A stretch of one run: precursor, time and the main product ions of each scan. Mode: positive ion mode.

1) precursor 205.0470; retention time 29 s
(164.0492,100)
(149.0294,21)
(188.2122,20)
(161.0432,15)
(145.0863,13)
(187.2137,13)
(135.1163,6)
(177.1900,5)
(201.2288,5)
(157.0665,4)
(182.0520,3)
(126.0459,3)

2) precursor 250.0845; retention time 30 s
(207.0279,100)
(205.9596,41)
(232.2005,25)
(233.1962,16)
(204.9695,8)
(194.1517,6)
(190.1173,5)
(209.1032,4)
(181.1129,4)
(141.1187,4)
(208.0756,4)
(191.1398,3)
(163.9514,3)

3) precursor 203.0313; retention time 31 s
(161.9727,100)
(142.0874,35)
(185.1397,24)
(143.1289,18)
(114.1538,17)
(159.0933,16)
(115.0884,15)
(186.0445,8)
(157.1151,6)
(116.1491,5)
(129.1303,5)
(145.9132,4)
(194.1068,4)
(159.8469,4)

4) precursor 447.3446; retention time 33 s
(431.1411,100)
(289.0547,60)
(141.0561,52)
(307.1434,25)
(430.0758,13)
(99.1129,10)
(429.2118,10)
(384.2495,6)
(148.9961,5)
(343.1388,5)
(274.1586,4)
(411.2038,4)
(405.0642,4)
(359.1780,4)

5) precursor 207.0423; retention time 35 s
(189.1003,100)
(179.1332,34)
(190.1048,29)
(165.0524,28)
(165.9641,24)
(149.0122,21)
(163.1216,18)
(151.0758,12)
(137.1819,12)
(180.1393,9)
(161.1268,8)
(121.1339,7)
(164.0743,6)
(176.0583,6)

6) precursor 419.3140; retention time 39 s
(275.0877,100)
(127.0309,56)
(293.1866,40)
(401.1588,18)
(85.1117,10)
(402.2484,9)
(149.0397,9)
(376.8915,8)
(374.4476,7)
(71.0767,6)
(273.8108,5)
(334.2519,5)
(378.0392,5)
(331.1672,4)

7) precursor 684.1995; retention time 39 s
(359.0268,100)
(341.0161,61)
(355.0678,56)
(221.0829,32)
(429.0864,31)
(225.0415,30)
(149.0441,29)
(285.0078,23)
(239.0938,18)
(299.0602,17)
(281.0494,11)
(400.9832,10)
(167.0536,6)
(223.0626,5)

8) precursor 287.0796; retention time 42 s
(176.9993,100)
(226.9974,51)
(205.0041,40)
(269.1841,31)
(270.2379,20)
(242.0718,9)
(231.2716,6)
(259.0858,5)
(175.1646,4)
(245.0531,4)
(241.1521,4)

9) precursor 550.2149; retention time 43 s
(221.0831,100)
(225.0415,53)
(239.0937,50)
(149.0441,44)
(299.0600,23)
(295.1010,22)
(281.0493,20)
(369.1203,9)
(167.0544,9)
(355.0672,6)
(147.0648,5)
(207.0325,5)
(523.6661,4)
(178.8817,3)

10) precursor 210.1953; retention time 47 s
(165.0804,100)
(149.9697,28)
(192.1410,22)
(139.0294,18)
(165.9747,13)
(167.1268,8)
(150.8103,8)
(152.1259,8)
(168.1428,6)
(168.9748,4)
(187.0125,4)
(195.0876,4)
(136.1115,3)

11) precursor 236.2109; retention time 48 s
(195.0854,100)
(218.1176,50)
(219.0331,35)
(192.0209,32)
(193.0851,24)
(159.0212,24)
(191.0954,22)
(136.0682,14)
(176.0522,13)
(150.9773,13)
(201.2257,12)
(178.1412,11)
(165.1231,10)
(123.0930,9)

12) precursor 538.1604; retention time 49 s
(301.0573,100)
(149.0441,92)
(417.0325,78)
(299.0600,76)
(283.0466,72)
(281.0495,62)
(300.0606,40)
(346.9720,31)
(151.0407,30)
(282.0493,29)
(361.0247,22)
(150.0428,17)
(416.0347,16)
(221.0828,15)

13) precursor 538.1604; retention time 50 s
(521.1097,100)
(505.0329,34)
(282.9881,14)
(520.2303,9)
(280.9480,8)
(282.0321,3)

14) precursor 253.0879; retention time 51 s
(235.1572,100)
(217.2096,34)
(195.0982,21)
(208.9669,15)
(197.1009,12)
(211.0565,8)
(179.0528,8)
(211.9686,7)
(177.1697,7)
(207.1140,7)
(192.9606,5)
(137.1711,5)
(111.1134,5)
(236.0208,5)

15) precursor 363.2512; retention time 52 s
(247.0365,100)
(99.1147,49)
(345.0562,32)
(148.9813,24)
(265.1412,23)
(205.1330,11)
(318.1169,8)
(346.0731,7)
(247.7491,4)
(318.9581,4)
(327.9441,3)
(344.1668,3)
(303.0460,3)
(322.0960,3)

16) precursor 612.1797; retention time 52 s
(357.0660,100)
(355.0685,65)
(356.0693,33)
(221.0832,33)
(285.0084,26)
(149.0441,24)
(287.0058,22)
(223.0800,17)
(281.0489,16)
(239.0941,15)
(299.0598,15)
(301.0566,14)
(402.9803,14)
(286.0081,14)

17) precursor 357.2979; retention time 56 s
(245.0822,100)
(114.9446,48)
(133.0097,28)
(339.1997,26)
(227.1100,19)
(297.0074,15)
(312.1220,15)
(113.1263,14)
(285.9549,11)
(340.1461,10)
(181.0212,9)
(315.8896,9)
(269.0281,7)
(300.3036,6)

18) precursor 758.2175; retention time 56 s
(299.0602,100)
(281.0497,97)
(359.0266,81)
(149.0440,61)
(415.0352,54)
(341.0154,48)
(221.0829,44)
(355.0677,43)
(239.0925,29)
(225.0415,27)
(429.0824,19)
(344.9743,18)
(285.0078,17)
(167.0547,15)

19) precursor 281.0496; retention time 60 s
(263.1349,100)
(264.1161,18)
(245.1402,15)
(221.0950,13)
(235.2256,12)
(165.2142,8)
(123.1135,8)
(104.9658,7)
(210.1388,7)
(207.2269,7)
(237.0785,6)
(223.1449,6)
(253.2036,6)
(179.1375,5)

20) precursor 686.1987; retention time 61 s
(431.1052,100)
(429.0944,54)
(430.0889,28)
(355.1494,11)
(357.0934,10)
(343.1305,9)
(341.1116,6)
(588.6021,6)
(342.1188,6)
(623.5266,5)
(501.4470,5)
(667.9346,5)
(371.1981,5)
(356.0356,5)

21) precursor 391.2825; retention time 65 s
(279.1308,100)
(148.9785,99)
(113.0939,32)
(261.0884,26)
(166.9943,18)
(279.9897,4)

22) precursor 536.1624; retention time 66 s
(299.0602,100)
(281.0497,81)
(149.0440,60)
(415.0345,45)
(344.9745,22)
(359.0266,17)
(167.0544,14)
(221.0831,12)
(223.0624,11)
(341.0157,9)
(326.9635,6)
(239.0933,6)
(225.0414,5)
(147.0647,3)

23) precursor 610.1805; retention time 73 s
(355.0678,100)
(285.0079,30)
(221.0828,24)
(299.0601,19)
(149.0441,15)
(281.0494,14)
(239.0932,13)
(400.9828,12)
(415.0343,9)
(425.3239,8)
(418.9930,6)
(344.9736,5)
(266.9973,4)
(167.0544,3)

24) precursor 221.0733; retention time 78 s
(203.1047,100)
(161.0639,46)
(176.0218,42)
(179.8445,30)
(163.1277,20)
(150.1957,19)
(161.9788,16)
(165.1849,14)
(124.1243,14)
(136.9567,10)
(117.0527,9)
(132.0204,8)
(192.9802,7)
(99.0558,7)

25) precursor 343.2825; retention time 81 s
(231.0697,100)
(325.1084,72)
(243.0877,65)
(118.9901,48)
(326.1816,33)
(240.2208,26)
(283.9661,25)
(302.0754,25)
(298.0680,21)
(283.1850,21)
(307.1052,20)
(282.3538,20)
(255.0975,19)
(287.1588,17)

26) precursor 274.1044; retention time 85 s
(203.0314,100)
(274.1045,17)
(201.0158,14)
(214.0835,9)
(231.0629,4)
(214.0644,4)

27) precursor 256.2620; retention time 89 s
(238.2320,100)
(214.9478,29)
(239.1653,21)
(220.2240,21)
(226.0837,14)
(213.0394,9)
(214.2415,8)
(211.0737,8)
(212.2221,7)
(81.0431,7)
(215.8616,6)
(126.0498,6)
(143.0945,6)
(197.0229,5)

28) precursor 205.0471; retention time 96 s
(164.0510,100)
(176.9977,31)
(161.0929,21)
(187.1715,21)
(149.1677,14)
(147.1808,14)
(188.2031,13)
(125.8523,7)
(121.1480,6)
(156.9772,5)
(186.2132,5)
(171.9786,5)
(123.0729,5)
(111.0793,4)

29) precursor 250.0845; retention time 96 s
(250.0841,100)
(207.0240,17)
(179.1531,3)
(206.0286,3)
(173.0373,2)
(190.0449,2)
(205.0088,2)
(208.0750,2)
(171.0213,2)
(162.0139,1)
(206.0941,1)
(193.1684,1)
(204.0135,1)
(205.0249,1)

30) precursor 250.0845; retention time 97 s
(207.0546,100)
(206.0850,56)
(232.1618,34)
(205.1001,31)
(191.1017,24)
(179.2058,21)
(204.0481,14)
(193.2393,7)
(166.0939,7)
(177.8677,6)
(223.2404,6)
(171.0199,6)
(170.0933,5)
(122.0744,4)

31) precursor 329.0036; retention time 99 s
(252.9598,100)
(251.0030,48)
(174.9857,14)
(268.3307,9)
(312.2977,8)
(176.9939,8)
(269.2162,5)
(253.9702,4)
(209.1618,4)
(283.1349,4)
(285.0491,4)
(310.6966,3)
(252.0569,3)

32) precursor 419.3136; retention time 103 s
(275.1440,100)
(127.0604,67)
(293.1252,43)
(85.0693,18)
(401.1421,18)
(148.9577,14)
(401.9832,11)
(358.9518,8)
(265.1826,8)
(383.3056,7)
(378.7833,7)
(70.9865,6)
(376.9910,4)
(374.1888,4)

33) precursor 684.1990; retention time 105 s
(359.0267,100)
(341.0158,67)
(355.0679,59)
(429.0858,38)
(221.0829,37)
(149.0440,34)
(225.0415,29)
(285.0077,21)
(239.0932,17)
(299.0604,15)
(281.0495,14)
(400.9807,12)
(167.0544,7)
(418.9896,6)

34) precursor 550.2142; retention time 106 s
(221.0827,100)
(225.0413,64)
(149.0439,60)
(239.0932,38)
(299.0597,28)
(281.0496,21)
(167.0548,11)
(285.0071,7)
(295.1004,7)
(147.0636,5)
(209.0101,5)
(235.7898,4)
(281.2650,4)
(110.8684,3)

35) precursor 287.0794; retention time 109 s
(177.0725,100)
(270.2277,28)
(269.1856,14)
(227.0900,13)
(224.8629,7)
(242.1332,5)
(259.1605,4)
(244.1808,3)
(245.3036,3)

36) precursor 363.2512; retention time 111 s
(247.0531,100)
(99.0596,29)
(345.1046,26)
(148.9947,21)
(265.1477,15)
(346.1315,7)
(205.0157,5)
(302.9238,5)
(242.0687,4)
(300.1461,3)

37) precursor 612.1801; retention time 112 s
(357.0657,100)
(355.0679,62)
(356.0687,37)
(285.0079,28)
(221.0824,25)
(149.0440,22)
(287.0050,21)
(299.0594,17)
(402.9788,14)
(417.0347,13)
(223.0784,12)
(301.0570,12)
(239.0935,11)
(281.0500,11)

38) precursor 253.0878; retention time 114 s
(235.1365,100)
(195.1223,18)
(217.1805,12)
(197.1421,8)
(211.1549,8)
(209.0574,6)
(207.1516,5)
(193.2418,5)
(235.9389,5)
(226.0896,4)
(109.1056,4)
(225.1039,4)
(155.1002,4)
(111.0962,4)

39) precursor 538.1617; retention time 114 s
(301.0573,100)
(299.0601,87)
(149.0441,86)
(417.0326,82)
(283.0465,75)
(281.0496,69)
(300.0602,42)
(346.9727,33)
(282.0496,31)
(151.0407,27)
(361.0259,19)
(416.0355,14)
(167.0543,14)
(415.0317,13)

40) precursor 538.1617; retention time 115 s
(521.1229,100)
(505.2177,35)
(283.0131,12)
(281.1028,8)
(282.0876,4)
(519.6970,3)

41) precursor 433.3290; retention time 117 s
(320.9711,100)
(322.9603,65)
(415.2060,26)
(289.1353,24)
(141.0621,20)
(275.0846,18)
(319.0216,13)
(416.1310,12)
(293.1678,12)
(208.9167,11)
(321.9477,10)
(211.0132,9)
(374.1483,9)
(323.9351,9)

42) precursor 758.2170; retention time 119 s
(299.0605,100)
(281.0497,81)
(359.0267,71)
(149.0440,66)
(415.0344,57)
(355.0678,49)
(221.0830,45)
(341.0153,39)
(225.0415,34)
(344.9755,21)
(429.0839,18)
(167.0545,12)
(285.0107,11)
(239.0941,10)

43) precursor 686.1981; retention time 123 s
(431.0543,100)
(429.1480,37)
(430.0659,33)
(357.1021,15)
(354.9738,14)
(343.0790,12)
(342.0662,4)
(588.5936,4)
(356.0826,4)
(341.0111,4)
(427.7424,3)
(447.1802,3)

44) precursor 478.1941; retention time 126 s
(461.1370,100)
(371.0901,26)
(460.1479,25)
(433.4126,16)
(415.3734,8)
(445.2202,7)
(357.1910,5)
(418.0494,4)
(288.7610,4)
(381.2349,3)
(223.0515,3)
(109.0950,3)

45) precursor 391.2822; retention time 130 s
(148.9537,100)
(279.1328,98)
(113.0096,33)
(166.9427,22)
(261.0482,21)
(373.2393,5)

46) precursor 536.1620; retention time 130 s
(299.0601,100)
(281.0496,82)
(149.0440,54)
(415.0345,45)
(344.9741,24)
(359.0266,16)
(167.0545,12)
(221.0831,11)
(223.0622,11)
(341.0157,10)
(239.0932,6)
(326.9636,6)
(147.0645,4)
(225.0420,4)

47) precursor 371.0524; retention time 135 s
(195.0349,100)
(116.9675,14)
(329.0056,11)
(310.9952,9)
(268.9482,7)
(129.0541,5)
(111.0437,5)
(371.0525,4)
(353.0421,4)
(285.0084,3)

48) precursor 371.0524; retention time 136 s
(259.1449,100)
(355.0923,47)
(329.0213,30)
(129.0247,30)
(241.1028,28)
(147.0007,26)
(353.2284,10)
(283.1169,9)
(295.0798,7)
(110.9646,6)
(195.0415,6)
(310.9569,4)

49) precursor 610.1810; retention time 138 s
(355.0680,100)
(285.0081,28)
(221.0830,28)
(299.0605,19)
(149.0441,16)
(281.0499,15)
(239.0935,12)
(400.9829,11)
(415.0342,8)
(418.9937,7)
(425.3239,5)
(344.9754,4)
(266.9974,4)
(167.0546,3)

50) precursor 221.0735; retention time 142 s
(203.0766,100)
(179.7976,34)
(161.0221,33)
(193.0580,26)
(178.0785,23)
(179.0749,18)
(177.2259,15)
(203.9806,14)
(185.1529,13)
(163.0906,13)
(176.0319,11)
(150.1459,7)
(121.1347,7)
(123.0845,6)

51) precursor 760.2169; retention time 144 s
(505.1045,100)
(281.0341,66)
(431.1114,48)
(283.0219,43)
(282.0086,31)
(503.1906,29)
(575.2676,26)
(430.2186,25)
(341.0580,20)
(504.1732,19)
(355.1009,18)
(429.1766,16)
(742.3033,16)
(343.0504,14)

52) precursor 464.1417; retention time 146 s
(447.1258,100)
(419.3283,43)
(401.2037,11)
(446.0639,8)
(383.2774,4)
(420.1056,4)
(422.7981,3)
(404.2446,3)

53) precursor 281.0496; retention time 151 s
(281.0498,100)
(95.0857,1)
(235.1716,1)
(172.1698,1)
(237.8537,1)
(251.1497,1)
(114.8948,1)

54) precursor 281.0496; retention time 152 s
(263.1434,100)
(263.9081,15)
(221.1052,12)
(235.2430,10)
(165.1306,9)
(149.0508,9)
(207.1043,8)
(237.1958,7)
(137.0258,6)
(253.2093,6)
(97.0982,6)
(183.1004,5)
(223.1745,5)
(203.0027,4)

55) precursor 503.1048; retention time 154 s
(281.0427,100)
(484.9720,47)
(458.2785,35)
(440.3474,33)
(459.3417,31)
(415.1195,30)
(486.2018,26)
(341.0338,25)
(221.0756,22)
(482.3228,20)
(422.3029,19)
(456.0164,17)
(497.1332,16)
(422.9875,16)

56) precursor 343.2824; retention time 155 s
(325.2297,100)
(231.1415,97)
(243.1210,71)
(118.9969,45)
(298.2310,38)
(326.2438,29)
(255.2036,23)
(299.0472,18)
(300.1937,14)
(281.0605,14)
(301.9785,14)
(301.0317,13)
(311.1642,13)
(287.0997,11)

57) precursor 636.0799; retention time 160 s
(501.1215,100)
(618.2349,98)
(135.9241,87)
(451.3810,81)
(591.4565,60)
(307.0584,48)
(617.4724,38)
(500.1057,37)
(306.0381,33)
(483.1971,28)
(330.1326,27)
(289.1566,19)
(573.3018,19)
(619.2036,17)

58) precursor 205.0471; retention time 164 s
(187.9707,100)
(187.1197,58)
(144.9359,36)
(146.0196,29)
(159.0976,16)
(177.0217,13)
(163.9616,13)
(173.1188,11)
(160.0555,8)
(85.0450,7)
(121.1028,6)
(123.1265,6)
(163.1284,6)
(135.1797,5)

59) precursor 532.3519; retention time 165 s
(375.1702,100)
(431.2325,78)
(487.2947,28)
(532.3522,5)
(319.1078,5)

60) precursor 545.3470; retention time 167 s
(527.3776,100)
(500.3127,61)
(513.1392,53)
(464.3087,44)
(482.3709,40)
(380.2265,19)
(528.3367,17)
(485.3401,16)
(489.2853,15)
(487.2079,14)
(481.4146,14)
(509.3907,14)
(492.2112,12)
(526.5465,12)

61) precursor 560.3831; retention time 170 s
(375.1699,100)
(431.2329,51)
(487.2981,13)
(542.3352,13)
(388.2900,12)
(103.0381,11)
(319.1001,8)
(160.8224,7)
(424.4343,6)
(396.1148,6)
(102.1301,6)
(301.7430,6)
(97.9471,6)
(109.0994,6)

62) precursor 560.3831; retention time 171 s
(487.2986,100)
(542.2908,71)
(497.2761,51)
(515.2817,43)
(543.3237,36)
(516.3766,18)
(431.2926,17)
(388.3356,17)
(528.3223,14)
(504.2906,13)
(479.3239,12)
(525.4055,11)
(518.3132,10)
(514.2781,10)

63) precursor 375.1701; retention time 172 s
(319.1078,100)
(375.1703,51)
(263.0454,49)

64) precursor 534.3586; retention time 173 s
(377.1761,100)
(433.2382,99)
(376.1729,89)
(489.2995,47)
(432.2361,46)
(375.1673,21)
(534.3611,7)
(488.3040,5)
(431.2317,5)
(406.2185,4)
(152.8830,4)
(391.7343,4)
(166.9757,3)
(213.2473,3)

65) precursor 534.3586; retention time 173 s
(489.3366,100)
(488.4122,45)
(433.2743,18)
(432.2844,13)
(489.9722,7)
(487.5014,4)

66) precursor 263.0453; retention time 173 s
(245.0668,100)
(235.2076,15)
(203.0498,13)
(189.1949,12)
(246.1481,11)
(217.2552,10)
(123.0975,9)
(218.0711,8)
(205.2256,8)
(163.1497,8)
(199.2005,7)
(207.0905,7)
(133.0098,6)
(116.1433,6)

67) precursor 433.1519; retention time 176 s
(377.0648,100)
(320.9772,35)
(279.0385,30)
(335.1518,19)
(244.9366,14)
(376.1972,12)
(222.9762,9)
(215.0798,8)
(415.2662,6)
(377.7144,6)
(159.0901,3)

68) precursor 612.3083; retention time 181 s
(375.1703,100)
(431.2326,53)
(487.2946,10)
(319.1078,6)
(126.0213,3)

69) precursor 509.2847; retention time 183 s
(337.2426,100)
(491.2375,44)
(473.2676,31)
(492.2769,11)
(449.1431,10)
(417.2202,9)
(453.2179,8)
(422.2661,3)

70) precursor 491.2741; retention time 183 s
(473.2925,100)
(337.2421,48)
(435.2649,23)
(263.1860,12)
(417.3463,11)
(474.3454,8)
(446.2943,4)
(229.0428,4)
(434.4001,3)

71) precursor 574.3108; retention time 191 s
(556.3108,100)
(449.2805,59)
(557.4281,49)
(487.2740,42)
(511.4146,42)
(539.3593,28)
(493.3222,26)
(544.3431,20)
(482.1849,17)
(529.2413,15)
(280.2667,14)
(433.3840,13)
(514.4433,13)
(538.3276,13)

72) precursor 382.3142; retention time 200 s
(103.0184,100)
(364.2368,73)
(175.1143,54)
(337.1282,48)
(365.2379,42)
(346.2186,10)
(347.1939,10)
(338.2113,8)
(322.1491,8)
(350.1623,7)
(336.0939,6)
(319.3272,6)
(340.3054,6)
(324.1764,5)

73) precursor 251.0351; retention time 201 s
(233.0989,100)
(175.0060,26)
(215.1201,25)
(191.1068,13)
(123.1283,10)
(209.0892,10)
(205.1558,10)
(193.1353,9)
(234.0825,9)
(117.0788,8)
(177.0891,7)
(195.0800,6)
(223.1052,5)
(219.1439,5)

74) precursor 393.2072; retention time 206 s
(310.9207,100)
(228.8698,88)
(332.9832,58)
(375.3102,45)
(361.1289,33)
(311.9551,31)
(281.1332,30)
(294.9626,26)
(335.1833,24)
(349.0201,21)
(257.0302,19)
(280.1517,19)
(244.9741,17)
(384.2487,15)

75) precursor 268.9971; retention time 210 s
(251.1709,100)
(186.9505,93)
(224.9923,27)
(233.2584,15)
(252.0414,6)
(137.1304,5)
(223.1780,4)
(205.2361,4)
(155.1725,3)

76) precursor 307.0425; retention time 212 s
(175.0007,100)
(307.0422,73)
(264.0840,20)
(209.0398,4)

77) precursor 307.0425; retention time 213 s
(174.9135,100)
(264.0292,25)
(246.9942,14)
(289.2165,11)
(289.9587,9)
(224.9652,4)

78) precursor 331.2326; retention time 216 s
(185.1286,100)
(199.1306,21)
(256.1866,12)
(187.1143,9)

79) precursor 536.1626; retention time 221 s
(299.0601,100)
(281.0496,77)
(149.0440,58)
(415.0344,46)
(344.9743,24)
(359.0267,16)
(167.0544,13)
(221.0829,11)
(341.0156,11)
(223.0620,9)
(239.0935,7)
(326.9633,5)
(225.0417,4)
(147.0647,4)

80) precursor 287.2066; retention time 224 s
(255.1622,100)
(155.0760,17)
(177.0237,12)
(270.2764,6)
(256.1051,3)

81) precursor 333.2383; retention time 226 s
(186.0648,100)
(185.0851,77)
(187.0409,68)
(257.1622,16)
(200.0935,16)
(258.1623,15)
(201.0705,13)
(199.0775,11)
(187.9785,10)
(256.2269,7)
(189.0620,5)

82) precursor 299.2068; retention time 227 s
(198.1290,100)
(256.1745,14)
(281.2093,12)
(155.0815,10)
(267.1862,8)
(210.1725,4)
(199.0547,4)
(184.1996,3)
(282.3218,3)
(253.1821,3)

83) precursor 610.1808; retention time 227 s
(285.0080,100)
(355.0678,88)
(221.0830,54)
(149.0440,41)
(299.0601,40)
(281.0494,32)
(400.9818,24)
(239.0933,23)
(344.9742,15)
(266.9976,14)
(418.9929,11)
(167.0543,11)
(415.0343,7)
(225.0411,6)

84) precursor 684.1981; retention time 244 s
(359.0264,100)
(341.0157,66)
(149.0439,47)
(225.0414,42)
(221.0829,36)
(285.0079,36)
(355.0678,28)
(299.0602,19)
(239.0936,17)
(281.0494,14)
(400.9827,13)
(266.9991,8)
(223.0608,6)
(418.9954,6)

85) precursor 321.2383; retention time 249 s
(189.1487,100)
(321.2380,99)
(188.1467,85)
(187.1429,84)
(116.0699,19)
(195.0400,11)
(117.0733,9)
(118.0742,6)

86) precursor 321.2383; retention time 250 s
(189.1071,100)
(188.0801,89)
(187.0982,68)
(289.2449,6)
(303.2407,6)

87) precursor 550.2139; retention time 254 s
(221.0828,100)
(225.0416,68)
(239.0936,52)
(149.0439,51)
(299.0595,31)
(281.0497,30)
(295.1009,27)
(369.1212,15)
(167.0538,10)
(355.0690,8)
(207.8195,5)
(156.8358,5)
(209.0102,5)
(134.0336,4)

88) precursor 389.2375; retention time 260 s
(289.1581,100)
(288.2265,52)
(200.1061,13)
(199.1165,12)
(372.2369,12)
(358.2813,12)
(327.2911,9)
(244.1705,8)
(373.2185,7)
(243.1539,7)
(345.2052,5)
(290.2069,5)
(186.1538,5)
(315.1369,5)

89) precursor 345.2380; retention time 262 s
(116.0700,100)
(203.1642,78)
(202.1621,73)
(201.1588,64)
(117.0732,59)
(118.0740,27)
(345.2394,24)
(185.1272,16)
(199.1431,9)
(200.1464,8)
(130.0851,4)

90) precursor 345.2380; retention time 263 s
(203.1361,100)
(202.1240,94)
(201.1336,84)
(199.1786,13)
(327.2925,13)
(200.1446,12)
(185.1366,8)
(203.9239,4)
(300.1502,4)
(116.0638,4)
(213.2457,4)
(117.1355,3)

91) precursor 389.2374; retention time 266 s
(288.1244,100)
(199.0795,15)
(243.0392,11)
(357.1381,8)
(314.1278,7)
(185.1000,5)
(288.8408,4)

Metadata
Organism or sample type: Mus musculus
MS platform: LTQ Orbitrap Velos Pro
This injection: material: lung; method: lipidomics LC-MS/MS positive mode, LTQ Orbitrap Velos Pro; time: 7 days
Dataset: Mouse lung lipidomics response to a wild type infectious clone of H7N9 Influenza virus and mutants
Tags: omics, lipidomics, H7N9
Accession: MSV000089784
